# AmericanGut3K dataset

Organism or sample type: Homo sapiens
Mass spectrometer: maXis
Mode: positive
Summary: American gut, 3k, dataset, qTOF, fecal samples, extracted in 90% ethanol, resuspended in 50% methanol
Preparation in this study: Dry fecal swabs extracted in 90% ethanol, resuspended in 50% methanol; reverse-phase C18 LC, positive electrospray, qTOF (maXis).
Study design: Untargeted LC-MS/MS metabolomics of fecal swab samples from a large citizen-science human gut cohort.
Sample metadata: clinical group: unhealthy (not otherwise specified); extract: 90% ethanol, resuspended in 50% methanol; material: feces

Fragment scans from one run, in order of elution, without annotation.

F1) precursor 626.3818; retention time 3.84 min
strong (>30%): 623.0347
medium (5-30%): 89.0573 133.0840 177.1113 221.1379 541.0055 624.0357
weak (<5%): 155.0974 265.1641 287.9450 622.0273

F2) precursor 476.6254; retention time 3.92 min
strong (>30%): 89.0592 102.0676 124.0803 133.0855 177.1131
medium (5-30%): 80.0546 117.0906 125.0808 135.0889 143.0827 146.0939 155.0977 168.1064 175.0964 178.1118 187.0853 188.1024 197.1017 199.1281 221.1092 221.1367 226.0846 232.1288 233.7818 263.1416 265.1451 287.1399 287.1683 294.1086 321.1104 331.1812 401.1563 405.0832 408.1343 474.3124 474.9357

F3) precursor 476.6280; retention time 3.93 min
strong (>30%): 80.0531 89.0578 124.0811 133.0855 155.0987 177.1115
medium (5-30%): 83.0501 87.0412 102.0679 116.0233 117.0901 131.0530 144.0823 145.0628 175.0923 179.0601 181.0947 193.0444 199.1264 219.1229 221.1384 232.1283 256.9376 286.3097 304.1728 311.1082 344.9687 345.0526 352.1328 360.2390 368.1202 394.1805 408.6898 411.1725 417.1389 448.2340

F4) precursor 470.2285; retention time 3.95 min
strong (>30%): 345.1440
medium (5-30%): 89.0584 119.0874 132.1010 133.0880 152.1181 155.0983 160.0420 166.0474 166.1032 166.9575 177.1144 180.0986 195.1156 214.0970 237.0973 263.1400 267.1123 272.9901 273.1638 282.1136 299.1355 301.1475 302.1504 346.1430 381.7454 470.2342
weak (<5%): 77.0184 103.0301 211.1514 265.1336 431.2067 445.6560 451.1790 451.2171 453.2675

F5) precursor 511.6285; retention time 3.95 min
strong (>30%): 89.0585 133.0846 177.1129 188.1032
medium (5-30%): 102.0672 125.0811 126.0726 143.0771 144.0783 145.0838 166.0894 209.9642 210.1145 215.1297 221.1391 277.0868 283.1801 301.8462 303.1321 333.1690 341.1772 343.0135 373.0565 383.2660 411.2625 460.2453 506.2963

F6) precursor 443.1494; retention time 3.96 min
strong (>30%): 143.0809
medium (5-30%): 128.0551 144.0829 160.0426 191.0844 304.1129 324.1402 437.1639
weak (<5%): 115.0488

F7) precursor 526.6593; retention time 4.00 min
strong (>30%): 89.0593 133.0855 144.0771 146.0925 177.1107 221.1385
medium (5-30%): 82.0641 102.0689 103.0735 115.0808 124.0788 131.0723 134.0883 143.0799 154.0291 155.0969 166.0900 187.1435 188.1085 195.0187 195.0916 199.1233 203.7693 210.1159 212.1329 217.0952 243.1321 282.2047 283.1698 287.1723 300.1901 396.2001 441.7534 506.8934 507.2751 523.6359

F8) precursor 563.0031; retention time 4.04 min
strong (>30%): 89.0583 133.0868 177.1133 199.1273
medium (5-30%): 90.0648 102.0618 113.0246 126.0906 148.1173 155.0976 166.0910 175.1077 198.0892 207.0614 210.1183 219.1166 221.1416 236.1241 248.7986 255.1403 264.1554 265.1596 276.1703 280.1259 292.8459 298.1700 321.8396 341.6744 355.7081 395.0498 430.2617 459.1065 507.7687 515.7758 560.2726 560.6213

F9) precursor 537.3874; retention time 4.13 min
strong (>30%): 537.3933
medium (5-30%): 83.0463 95.0859 101.0677 122.0913 129.1030 160.1173 166.0873 174.0988 180.1014 185.1322 197.0799 199.1447 212.0872 249.1648 254.1006 312.1397 320.8390 322.1603 337.1736 341.0971 343.2244 350.1062 353.0768 409.1193 412.0015 414.7082 415.1818 419.2876 427.1476 483.3659 496.2362 504.3132 519.3852 523.2408 535.3022

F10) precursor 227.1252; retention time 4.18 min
strong (>30%): 227.1235
medium (5-30%): 97.1019 118.9241 126.0630 141.0968 156.0643 174.9510 182.0540 186.9562 191.0694 196.9952 198.0154 200.0966 220.0218
weak (<5%): 114.9712 143.9987 153.0920 167.0844 185.0980 207.0517 207.1045

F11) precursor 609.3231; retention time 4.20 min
strong (>30%): 180.1015 303.1704
medium (5-30%): 124.0739 148.0687 166.0894 182.0760 194.9912 202.1679 268.0903 279.1600 302.1613 304.1506 304.1727 304.8965 355.1652 362.6531 415.1605 428.1610 461.2551 472.2362 475.0800 482.1221 484.2437 528.1702 538.2563 541.2375 543.7903 590.2844 609.3281
weak (<5%): 160.0433 221.0707 319.1653 373.1133 429.2108 485.2524 529.4230

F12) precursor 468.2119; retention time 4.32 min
strong (>30%): 468.2166
medium (5-30%): 125.0587 146.0885 163.0873 166.0847 183.1137 191.1087 199.1576 214.1268 227.1443 228.1333 232.0605 244.2938 272.1137 298.1371 299.1404 304.1108 309.2441 312.1398 331.1269 337.2511 344.1315 348.1706 355.2605 366.1554 373.2732 391.1586 401.3001 404.1878 408.1933 409.1891 427.2437 453.1103 453.2078 462.1089 466.2043

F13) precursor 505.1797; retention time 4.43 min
strong (>30%): 143.0803
medium (5-30%): 95.0484 112.0320 114.0353 118.0308 130.0103 147.0889 160.0415 166.0847 184.0633 189.1094 203.1763 233.0707 233.0973 269.8093 294.0612 300.0833 304.1097 317.2293 327.0595 335.1563 353.0670 354.1598 371.0709 387.1144 394.1249 409.2470 439.7505 444.1483 444.2240 446.1887 478.7523 490.2550 490.6892 503.2788 503.3250

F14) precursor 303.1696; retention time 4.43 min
strong (>30%): 243.1480 303.1659
medium (5-30%): 95.0502 111.0421 120.0787 157.0786 161.0728 163.1101 166.0796 170.9925 180.1087 182.9531 185.1338 187.1130 214.1032 214.1622 215.1260 215.1514 228.1021 229.1324 230.1381 236.9667 241.1332 244.1516 245.1424 251.1820 265.1767 285.0706 286.1724 298.1108 301.1536
weak (<5%): 140.1446 212.1007 219.0926 250.0827 276.1738

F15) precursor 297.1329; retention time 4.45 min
strong (>30%): 95.0845 107.8981 159.0597 177.7838 179.1187 192.1002 230.1185 237.0055 238.1126 239.0446 239.1390 253.2593 280.2449 283.0847 295.0945

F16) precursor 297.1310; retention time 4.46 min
strong (>30%): 297.1331
medium (5-30%): 95.0505 95.0837 109.0997 117.0697 123.1106 123.9368 149.0171 155.1111 158.9879 165.0859 195.0404 211.9868 212.0086 214.0834 215.1229 218.0250 237.1053 238.1170 251.0362 253.1692 257.2424 260.0609 287.1130 289.1709 295.1139 295.1524 295.1932

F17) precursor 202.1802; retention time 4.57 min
strong (>30%): 174.1830 202.1779
medium (5-30%): 135.1185 170.1500 175.1929 184.1673 185.1779
weak (<5%): 157.1772 159.1193 171.1160

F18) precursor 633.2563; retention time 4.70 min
strong (>30%): 299.1413 633.2529
medium (5-30%): 133.0854 177.1113 212.1053 221.1207 255.1146 271.1444 284.1562 300.1370
weak (<5%): 80.0560 103.0444 121.0704 130.9992 134.0832 147.0250 149.0842 178.1124 190.0952 201.1607 210.1267 225.0993 239.1476 266.1073 281.1517 286.1737 292.1739 318.1109 327.1302 346.0412 349.1809 381.1470 545.7206 601.2925 605.3099 631.0208

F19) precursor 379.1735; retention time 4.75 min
strong (>30%): 379.1756
medium (5-30%): 79.0551 121.0607 121.0988 135.1181 137.0442 153.0924 159.0963 175.0789 177.1260 181.1222 190.0279 207.0245 227.1466 230.0854 237.1474 242.1429 259.1474 261.1433 262.1233 262.1751 265.9406 283.1931 301.1639 302.2188 314.9484 319.0428 319.1683 320.1704 321.1638 326.0929 344.2326 347.6833 365.2427 371.1426 377.1060

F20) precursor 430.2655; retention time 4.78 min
strong (>30%): 430.2605
medium (5-30%): 123.1181 131.0848 141.0932 148.1206 174.1308 175.1375 190.0536 211.0643 239.0030 240.1945 241.1278 244.1987 256.1218 269.0678 317.0477 321.2573 355.2700 356.2755 357.2683 367.1768 373.2585 374.2569 374.2927 375.1119 375.2914 388.1407 392.2316 393.2796 407.1917 410.1994 410.2515 411.2251 413.2629 415.2573

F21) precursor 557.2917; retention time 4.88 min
strong (>30%): 557.2910
medium (5-30%): 80.0535 83.0466 120.0769 129.0683 134.0924 137.0788 161.1307 164.0704 177.1225 214.1661 217.0946 221.1234 255.1123 255.2052 257.0788 269.1004 271.1540 279.1277 335.2378 378.1407 392.1547 401.6861 409.0680 415.2440 439.1428 457.3227 469.0677 472.1508 494.1655 518.3322 533.7942 537.3428 541.3049 554.3921 555.2773

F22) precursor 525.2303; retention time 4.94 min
strong (>30%): 525.2344
medium (5-30%): 102.9994 131.0820 135.1146 148.0584 161.1325 165.0545 170.0835 173.1141 202.0824 203.1477 216.0634 218.1470 223.8648 263.1221 288.9588 290.8621 317.2477 339.0887 343.1584 360.0664 361.1688 371.1185 385.1943 413.3304 428.1428 429.0445 461.2071 465.2041 466.2291 477.2101 485.3536 493.3820 522.9550 523.0510 523.3524

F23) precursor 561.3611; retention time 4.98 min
strong (>30%): 561.3652
medium (5-30%): 86.0906 89.0564 115.0530 133.0237 143.0773 155.1001 161.1211 181.0186 205.1223 212.1051 223.0240 245.1595 258.1430 267.1989 269.0491 276.1986 277.1003 338.9641 342.1380 393.2071 395.1230 411.1467 418.6875 423.3156 441.2119 459.1670 475.3359 479.9468 499.2565 499.2946 513.3392 526.1502 534.5714 547.2769 553.3043

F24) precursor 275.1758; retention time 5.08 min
strong (>30%): 275.1746
medium (5-30%): 106.0810 148.0754 161.0840 161.1234 164.1057 174.0903 190.0792 191.1171 192.1008 201.1123 208.9167 209.9236 219.0332 226.1467 232.1165 249.1678 256.2643
weak (<5%): 214.9106

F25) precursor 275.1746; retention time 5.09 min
strong (>30%): 275.1731
medium (5-30%): 80.9496 148.8344 173.0312 175.0844 188.1366 212.2345
weak (<5%): 85.0965 119.0487 122.0969 145.0524 146.0938 192.1131 216.1089 231.1134 256.2622

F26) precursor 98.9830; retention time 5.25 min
strong (>30%): 98.9832
weak (<5%): 77.9982 86.9764 96.0141

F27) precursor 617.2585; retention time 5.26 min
strong (>30%): 227.9254 243.9429 245.9384 246.9205 247.9318 267.9384 269.9364 289.9428 331.9543 393.9695 413.9791 475.9911 477.9903 540.0055
medium (5-30%): 204.9753 210.9213 212.9132 228.9105 229.9203 244.9197 248.9155 268.9209 274.9320 285.9477 287.9475 311.9533 329.9594 332.9468 333.9502 349.9631 351.9610 352.9425 416.9591 455.9848 558.0113 617.2594

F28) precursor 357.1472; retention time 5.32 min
strong (>30%): 357.1486
medium (5-30%): 95.0877 98.9809 119.0162 151.1576 156.0677 173.0632 177.1646 195.1399 199.0347 202.0662 209.1607 212.9268 256.1419 275.2018 301.1236 304.1776 314.1549 315.1771 327.0685 332.2915 332.3188 333.1862 340.2634 350.2014 355.2447
weak (<5%): 179.1410 338.9439

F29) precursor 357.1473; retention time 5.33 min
strong (>30%): 357.1465
medium (5-30%): 108.0919 143.0544 149.1337 211.1475 217.0080 223.1773 302.1377 313.1804 314.1797 323.2646 332.1973 333.1879 340.2399 344.1388 348.2234 355.2413

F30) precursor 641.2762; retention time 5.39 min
strong (>30%): 199.1467 639.3063 641.2766
medium (5-30%): 132.9538 133.1031 147.0803 147.1248 148.0291 150.1001 169.0956 171.1139 176.1006 198.1332 200.1146 233.1447 269.2101 341.1815 350.4353 365.0920 399.2175 441.1832 461.2049 485.7950 521.2336 570.2075 579.1276 579.2841 581.2548 582.2556 583.3148 638.4142 639.3627
weak (<5%): 199.0999 208.1769 309.1838 415.2616

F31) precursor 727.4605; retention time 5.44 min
strong (>30%): 415.2822 416.2894
medium (5-30%): 119.0826 159.1123 169.1062 196.0990 209.0758 213.1701 221.1527 222.1524 243.1461 256.1961 288.1466 299.1354 335.1624 337.1714 358.2773 397.2631 413.2348 417.0909 433.2916 433.3035 435.1412 449.2086 487.2320 550.1541 563.7249 606.2921 609.3547 651.3375 665.3161 703.3396 707.2349 716.4489 724.3148 725.3439

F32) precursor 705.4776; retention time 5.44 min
strong (>30%): 357.2769 358.2821
medium (5-30%): 166.0885 187.1504 195.1362 201.1630 202.1641 209.1541 215.1812 262.1877 297.9222 299.1724 335.1440 357.1456 359.2909 375.2990 376.2852 423.1709 646.7606
weak (<5%): 131.0912 137.0897 237.1866 275.2079 358.2485 367.1416 369.1363 375.2439 387.1488 630.0262 667.8818 702.8315

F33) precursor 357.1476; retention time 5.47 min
strong (>30%): 357.1474
medium (5-30%): 83.0473 117.0736 119.0800 121.0994 133.0652 133.1002 145.0988 151.1120 153.0904 155.0873 161.1311 163.1483 177.1590 178.1617 181.1234 191.1436 195.1342 201.1696 211.1386 215.1798 228.9747 235.1789 247.1697 250.9980 256.2177 257.2213 275.1992 289.2133 290.2278 323.2474 332.2046 333.1448 334.1688 340.7155 355.2740

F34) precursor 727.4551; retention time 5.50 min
strong (>30%): 415.2858
medium (5-30%): 225.1617 357.1453 357.2848 358.1905 416.2811 417.2861 418.2943 541.7283 665.3052 719.2122 725.3303
weak (<5%): 227.2125 249.1124 336.2336 358.2742 616.0363 629.4092 652.8889 709.3749 722.3470 725.8107

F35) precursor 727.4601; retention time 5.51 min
strong (>30%): 415.2811
medium (5-30%): 133.0785 165.0658 285.1410 303.0697 341.0830 341.2206 345.2048 410.3310 411.3332 413.2689 414.2553 416.2827 417.2905 433.2928 487.2240 518.9738 594.2421 616.6893 665.3134 701.7401 724.3266 725.3248
weak (<5%): 116.0701 130.0734 141.0712 158.1021 195.1391 215.1832 239.1458 251.1901 406.1587 525.2338 686.3256 703.7991 706.2823

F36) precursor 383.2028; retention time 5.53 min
strong (>30%): 383.2081
medium (5-30%): 95.0770 129.0491 147.1163 149.0626 149.1309 153.0015 157.0518 166.0845 171.1199 185.1165 186.1112 199.1424 207.0987 217.1956 229.0750 251.0099 255.2068 263.1571 267.2076 287.0134 298.8316 301.1952 323.1786 330.9308 350.1320 364.1294 381.1211 381.2042 381.2484

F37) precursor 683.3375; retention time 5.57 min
strong (>30%): 357.1490 371.1671 372.1717
medium (5-30%): 151.0957 226.0641 230.0856 243.1181 247.1196 284.1174 287.1398 295.1664 297.1136 331.1795 335.1646 341.2038 344.2120 353.1747 357.1028 358.1389 365.1554 372.0817 373.1737 375.1156 377.1674 392.1667 445.2459 465.1787 482.1229 482.2485 527.6638 583.2580 623.3263 637.4039 640.3819 681.3110 683.3316

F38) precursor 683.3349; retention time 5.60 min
strong (>30%): 357.1473 371.1607
medium (5-30%): 132.0876 148.9133 149.0103 161.1290 163.1097 217.1034 254.2393 290.1579 292.2254 320.1525 335.1589 349.1900 358.0737 358.1565 371.8759 371.9647 372.1652 373.1696 389.1568 486.2898 503.2687 504.2424 504.3014 540.0063 545.2048 561.2643 565.0104 577.1451 586.0981 636.4017 646.2736 658.3409 681.3220 683.3248

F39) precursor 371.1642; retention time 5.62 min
strong (>30%): 371.1657
medium (5-30%): 91.0546 94.0312 96.0547 147.1145 177.1111 188.0599 193.0958 215.0654 226.0820 275.1431 282.2713 299.0559 327.9698 328.1969 328.6645 340.9074 341.1411 352.2880 355.2978 369.3514
weak (<5%): 236.2413 268.2683 369.1453

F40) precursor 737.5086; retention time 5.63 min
strong (>30%): 737.5056
medium (5-30%): 145.1013 147.1151 155.0868 168.0331 171.0355 185.1357 220.0172 241.1272 243.1568 299.1420 299.2034 315.1949 325.1215 355.1997 357.1954 358.2146 371.1532 386.3550 397.3493 417.1781 439.2065 452.2231 499.2470 524.2862 617.3768 632.2339 645.1817 655.8240 672.4675 701.4619 713.3595 717.3248 731.3581 734.5507 735.5380
